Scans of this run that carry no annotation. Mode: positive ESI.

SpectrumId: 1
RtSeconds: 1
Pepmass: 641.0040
MZ: [518.0009, 540.0063, 582.0099, 602.0218, 603.0296, 622.0272, 641.0085]
intensity: [7, 6, 9, 100, 16, 6, 9]

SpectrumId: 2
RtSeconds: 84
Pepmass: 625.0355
MZ: [477.9881, 540.0051, 558.0163, 622.0287, 623.0317]
intensity: [4, 10, 3, 100, 18]

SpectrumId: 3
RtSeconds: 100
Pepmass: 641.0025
MZ: [518.0071, 540.0027, 542.0037, 582.0184, 602.0234, 603.0255, 622.0193, 637.9739, 641.0031]
intensity: [7, 6, 7, 11, 100, 14, 8, 9, 7]

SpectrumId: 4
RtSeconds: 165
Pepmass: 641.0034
MZ: [518.0103, 540.0056, 582.0142, 602.0208, 603.0261]
intensity: [6, 10, 17, 100, 25]

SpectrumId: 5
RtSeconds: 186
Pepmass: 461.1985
MZ: [89.0619, 133.0869, 459.1830, 461.1986]
intensity: [2, 3, 36, 100]

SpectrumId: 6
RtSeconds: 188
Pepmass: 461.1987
MZ: [459.1802, 461.1987]
intensity: [45, 100]

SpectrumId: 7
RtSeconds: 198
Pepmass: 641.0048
MZ: [129.1003, 582.0053, 601.9653, 602.0227, 603.0273, 638.2715, 639.2737]
intensity: [8, 10, 9, 100, 17, 9, 6]

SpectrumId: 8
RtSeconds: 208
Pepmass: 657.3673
MZ: [602.0215, 657.3676]
intensity: [9, 100]

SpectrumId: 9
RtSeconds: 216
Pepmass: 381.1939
MZ: [72.0830, 156.1374, 157.1386, 183.1481, 184.1512, 202.1045, 331.2148]
intensity: [11, 54, 5, 100, 13, 5, 7]

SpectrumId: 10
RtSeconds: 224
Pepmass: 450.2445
MZ: [89.0620, 133.0869, 155.0732, 202.1069, 277.0974, 359.2487, 447.2365, 447.7364, 448.2405, 450.2443]
intensity: [6, 11, 6, 7, 5, 6, 35, 13, 6, 100]

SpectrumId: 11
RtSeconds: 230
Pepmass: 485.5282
MZ: [102.0913, 156.0114, 156.0747, 245.1007, 311.0797, 367.0378, 370.0306, 385.0481, 386.0530, 387.0458]
intensity: [5, 9, 16, 6, 35, 22, 10, 100, 18, 10]

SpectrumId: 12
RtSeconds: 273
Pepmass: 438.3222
MZ: [123.1146, 195.1376, 202.1072, 298.1989, 299.2062, 300.2129, 338.1580, 338.2329, 339.2337, 438.3226]
intensity: [7, 13, 4, 57, 7, 4, 3, 100, 16, 54]

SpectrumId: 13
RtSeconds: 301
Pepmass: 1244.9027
MZ: [120.0810, 258.1447, 270.1079, 355.1235, 385.1358, 426.2328, 549.1931, 567.2062, 568.2076, 698.2433]
intensity: [39, 59, 22, 21, 21, 21, 23, 100, 28, 22]

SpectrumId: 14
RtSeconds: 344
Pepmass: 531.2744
MZ: [119.0856, 120.0891, 133.0643, 135.0794, 263.1265]
intensity: [100, 12, 12, 8, 9]

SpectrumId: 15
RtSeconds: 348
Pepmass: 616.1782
MZ: [437.1936, 455.9895, 475.9920, 477.9848, 540.0051, 557.1641, 558.0139, 558.1656, 614.1838, 616.1777]
intensity: [4, 4, 3, 4, 9, 24, 4, 11, 6, 100]

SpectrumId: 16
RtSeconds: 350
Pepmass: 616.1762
MZ: [437.1928, 455.9853, 477.9850, 540.0092, 555.1684, 557.1628, 558.0130, 558.1660, 614.1842, 616.1764]
intensity: [3, 3, 3, 11, 3, 22, 5, 17, 7, 100]

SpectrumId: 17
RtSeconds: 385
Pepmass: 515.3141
MZ: [86.0978, 104.1073, 146.9814, 184.0727, 313.2733, 314.2765, 415.2234, 459.2483, 460.2516, 478.3323]
intensity: [7, 46, 19, 3, 21, 3, 3, 100, 14, 7]

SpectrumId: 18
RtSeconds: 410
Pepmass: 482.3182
MZ: [283.2623, 284.2654, 310.3077, 341.3044, 342.3058, 482.3134]
intensity: [100, 22, 4, 19, 6, 5]

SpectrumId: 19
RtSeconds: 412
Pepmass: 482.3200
MZ: [244.0839, 283.2624, 284.2662, 285.2747, 310.3094, 341.3043, 342.3077, 482.3152]
intensity: [3, 100, 20, 5, 5, 46, 11, 3]

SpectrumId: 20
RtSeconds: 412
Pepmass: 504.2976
MZ: [102.0926, 104.1075, 120.9663, 184.0729, 283.2628, 284.2665, 341.3027, 380.3126, 461.2631, 504.2983]
intensity: [10, 8, 8, 7, 100, 17, 16, 5, 6, 21]

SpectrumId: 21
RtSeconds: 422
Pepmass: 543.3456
MZ: [86.0978, 104.1078, 146.9819, 184.0713, 341.3034, 487.2794, 488.2833, 506.3607, 543.3410]
intensity: [4, 35, 16, 3, 17, 100, 15, 3, 3]

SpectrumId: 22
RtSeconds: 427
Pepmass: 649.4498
MZ: [104.1079, 184.0725, 185.0762, 646.4113, 647.4065, 649.4509]
intensity: [1, 13, 1, 1, 1, 100]

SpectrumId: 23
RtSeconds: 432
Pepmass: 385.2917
MZ: [283.2626, 284.2625, 324.3233, 325.3259, 369.2596, 385.2932]
intensity: [42, 15, 9, 4, 4, 100]

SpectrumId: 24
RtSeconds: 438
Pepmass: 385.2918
MZ: [110.0610, 283.2616, 284.2617, 297.2761, 385.2919]
intensity: [4, 14, 5, 12, 100]

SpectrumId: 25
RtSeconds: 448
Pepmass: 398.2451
MZ: [163.0166, 184.0740, 297.2772, 331.2129, 337.2051, 398.2426]
intensity: [3, 3, 8, 4, 3, 100]

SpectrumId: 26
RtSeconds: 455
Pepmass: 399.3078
MZ: [145.1019, 175.0194, 184.0728, 217.1039, 311.2948, 337.2090, 351.2669, 379.3101, 399.3072]
intensity: [1, 1, 1, 1, 3, 1, 1, 1, 100]

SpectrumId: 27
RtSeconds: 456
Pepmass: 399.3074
MZ: [85.0305, 175.0131, 231.0753, 311.2531, 311.2930, 312.2977, 339.2224, 340.3536, 352.2667, 399.3074]
intensity: [3, 7, 5, 1, 25, 5, 2, 1, 1, 100]

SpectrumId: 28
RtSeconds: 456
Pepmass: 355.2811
MZ: [95.0857, 124.9994, 184.0699, 185.0735, 264.2734, 265.2712, 282.3114, 303.1852, 335.1837, 355.2815]
intensity: [3, 3, 10, 3, 3, 5, 5, 9, 4, 100]

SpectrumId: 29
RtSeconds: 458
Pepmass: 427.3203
MZ: [85.0300, 311.2936, 312.2955, 369.2985]
intensity: [14, 100, 11, 4]

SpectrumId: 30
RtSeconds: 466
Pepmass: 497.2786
MZ: [184.0710, 264.2678, 362.2629, 371.2652, 371.7677, 441.2177, 442.2191, 494.5699, 495.5754, 497.2798]
intensity: [8, 6, 12, 15, 8, 22, 10, 10, 9, 100]

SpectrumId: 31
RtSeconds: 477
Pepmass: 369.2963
MZ: [311.2934, 312.2958, 339.2102, 367.1951, 369.2972]
intensity: [17, 3, 2, 2, 100]

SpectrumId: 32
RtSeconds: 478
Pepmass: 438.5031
MZ: [140.0697, 337.2035, 438.5026]
intensity: [3, 7, 100]

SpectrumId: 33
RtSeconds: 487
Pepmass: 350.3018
MZ: [86.0975, 96.0847, 125.0001, 184.0722, 264.2666, 265.2701, 325.2006, 350.3042]
intensity: [6, 5, 22, 100, 48, 12, 5, 14]

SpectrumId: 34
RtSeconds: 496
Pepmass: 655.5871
MZ: [337.2677, 338.2759, 339.2861, 340.2888, 371.2617, 652.4114, 653.4094]
intensity: [12, 6, 100, 25, 4, 7, 12]

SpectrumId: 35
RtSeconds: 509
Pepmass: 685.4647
MZ: [184.0732, 317.2073, 335.2256, 353.2243, 373.2307, 391.2390, 682.4440, 683.4472, 683.4932, 685.4644]
intensity: [4, 4, 3, 3, 5, 5, 3, 4, 3, 100]

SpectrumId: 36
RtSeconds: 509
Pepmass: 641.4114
MZ: [117.0894, 184.0735, 283.2616, 311.2946, 505.2788, 506.2788, 638.3797, 638.4445, 639.3928, 641.4166]
intensity: [2, 3, 4, 2, 3, 2, 2, 2, 24, 100]

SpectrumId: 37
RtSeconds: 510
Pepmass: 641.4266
MZ: [134.0580, 283.2606, 313.1903, 331.2094, 505.2686, 638.4198, 639.3899, 641.4297]
intensity: [2, 3, 1, 2, 2, 2, 14, 100]

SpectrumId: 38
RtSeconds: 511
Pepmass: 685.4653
MZ: [184.0741, 317.2038, 327.2282, 333.2080, 337.2767, 353.2245, 391.2485, 409.2589, 683.4499, 685.4652]
intensity: [4, 3, 7, 3, 2, 3, 3, 3, 2, 100]

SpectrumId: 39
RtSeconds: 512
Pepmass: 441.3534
MZ: [311.2950, 438.5015, 439.3197, 439.3728, 439.5039, 441.3538]
intensity: [3, 30, 2, 3, 19, 100]

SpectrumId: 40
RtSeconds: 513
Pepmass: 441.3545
MZ: [438.5038, 439.3150, 439.5078, 441.3542]
intensity: [47, 5, 24, 100]

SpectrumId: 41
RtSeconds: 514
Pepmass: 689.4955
MZ: [184.0732, 216.9186, 317.2047, 353.2338, 549.4764, 685.4630, 686.3984, 686.4662, 687.4771, 689.4951]
intensity: [13, 3, 3, 6, 4, 5, 5, 45, 37, 100]

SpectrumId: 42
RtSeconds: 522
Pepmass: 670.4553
MZ: [184.0704, 279.2667, 283.2623, 311.2546, 311.2984, 312.2971, 667.4495, 668.4279, 668.6176, 670.4555]
intensity: [3, 2, 5, 3, 3, 3, 5, 3, 4, 100]

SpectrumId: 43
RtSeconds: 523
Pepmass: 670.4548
MZ: [117.0913, 184.0761, 283.2628, 311.2599, 311.2943, 389.2506, 667.4265, 668.6341, 670.4577]
intensity: [2, 3, 4, 3, 4, 1, 3, 2, 100]

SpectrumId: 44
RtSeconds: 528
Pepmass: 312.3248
MZ: [88.0763, 312.3262]
intensity: [19, 100]

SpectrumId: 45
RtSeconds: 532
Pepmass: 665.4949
MZ: [184.0755, 283.2592, 311.2918, 373.2393, 663.4641, 665.4914]
intensity: [5, 5, 7, 3, 10, 100]

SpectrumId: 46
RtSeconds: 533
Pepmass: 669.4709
MZ: [283.2630, 311.2893, 317.2094, 622.0323, 665.4904, 666.5020, 667.4503, 667.4982, 669.4698]
intensity: [11, 13, 8, 4, 4, 42, 10, 16, 100]

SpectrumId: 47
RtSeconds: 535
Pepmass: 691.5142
MZ: [175.1340, 184.0733, 353.2274, 354.2348, 409.2536, 447.2820, 688.4879, 689.1200, 689.4933, 691.5112]
intensity: [1, 3, 3, 2, 2, 1, 5, 1, 8, 100]

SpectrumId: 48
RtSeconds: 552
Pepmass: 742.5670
MZ: [146.9812, 184.0723, 185.0753, 282.2774, 537.5242, 601.5198, 602.5226, 683.4955, 684.4984, 742.5720]
intensity: [12, 100, 3, 5, 8, 9, 4, 19, 7, 15]

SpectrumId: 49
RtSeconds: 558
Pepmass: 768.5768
MZ: [146.9810, 184.0720, 563.5383, 627.5337, 628.5365, 707.4972, 709.5112, 710.5193, 766.5689, 768.5854]
intensity: [34, 100, 9, 45, 19, 12, 33, 15, 9, 34]

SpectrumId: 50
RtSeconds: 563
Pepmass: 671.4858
MZ: [184.0713, 283.2604, 311.2914, 335.2207, 668.6171, 668.7794, 669.1114, 669.4572, 669.7811, 671.4859]
intensity: [9, 4, 5, 8, 4, 14, 21, 18, 4, 100]

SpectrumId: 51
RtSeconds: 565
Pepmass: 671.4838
MZ: [184.0700, 283.2631, 311.2927, 335.2169, 391.2432, 668.7753, 669.1121, 669.4467, 669.7754, 671.4852]
intensity: [6, 7, 10, 7, 5, 18, 24, 16, 5, 100]

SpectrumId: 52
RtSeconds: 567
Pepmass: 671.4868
MZ: [184.0730, 283.2623, 311.2948, 335.2195, 391.2463, 668.7762, 669.1136, 669.4612, 669.7821, 671.4859]
intensity: [2, 3, 3, 9, 6, 5, 5, 6, 2, 100]

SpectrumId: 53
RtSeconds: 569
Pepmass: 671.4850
MZ: [283.2634, 311.2921, 335.2178, 391.2429, 557.3767, 668.6249, 668.7772, 669.1154, 669.4406, 671.4872]
intensity: [3, 3, 7, 4, 2, 2, 3, 2, 3, 100]

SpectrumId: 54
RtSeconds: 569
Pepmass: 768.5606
MZ: [146.9811, 184.0723, 341.3051, 342.3068, 563.5373, 627.5363, 628.5376, 629.5380, 709.5149, 710.5204]
intensity: [28, 45, 34, 8, 12, 100, 53, 11, 38, 14]

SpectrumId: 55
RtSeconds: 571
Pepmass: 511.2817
MZ: [142.9380, 158.9642, 508.5797, 509.3142, 509.5827]
intensity: [100, 5, 41, 21, 15]

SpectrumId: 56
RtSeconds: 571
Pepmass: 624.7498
MZ: [477.9881, 540.0055, 558.0159, 622.0282, 623.0308]
intensity: [4, 10, 4, 100, 17]

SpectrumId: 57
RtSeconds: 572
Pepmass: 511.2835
MZ: [142.9376, 160.9507, 508.5822, 509.3180, 509.5851]
intensity: [100, 4, 22, 22, 14]

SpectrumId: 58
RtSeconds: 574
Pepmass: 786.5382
MZ: [146.9808, 164.0075, 184.0724, 185.0761, 649.5165, 783.5656, 784.5822, 786.5404]
intensity: [7, 3, 100, 7, 4, 5, 6, 14]

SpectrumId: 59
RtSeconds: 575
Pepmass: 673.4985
MZ: [184.0701, 333.1994, 335.2133, 339.2923, 391.2506, 670.3764, 670.4745, 671.3578, 671.4863, 673.5019]
intensity: [6, 2, 11, 3, 2, 2, 47, 5, 79, 100]

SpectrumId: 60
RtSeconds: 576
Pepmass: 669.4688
MZ: [227.1248, 283.2598, 311.2989, 333.2040, 335.2149, 339.2904, 391.2457, 629.3747, 669.4704]
intensity: [4, 8, 8, 11, 5, 4, 2, 3, 100]

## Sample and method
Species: Mus musculus
Acquired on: impact
Preparation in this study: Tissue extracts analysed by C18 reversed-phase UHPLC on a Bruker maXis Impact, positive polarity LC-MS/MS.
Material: cervix
Treatment: Candida colonization
Method: C18 RP-UHPLC positive maXis Impact
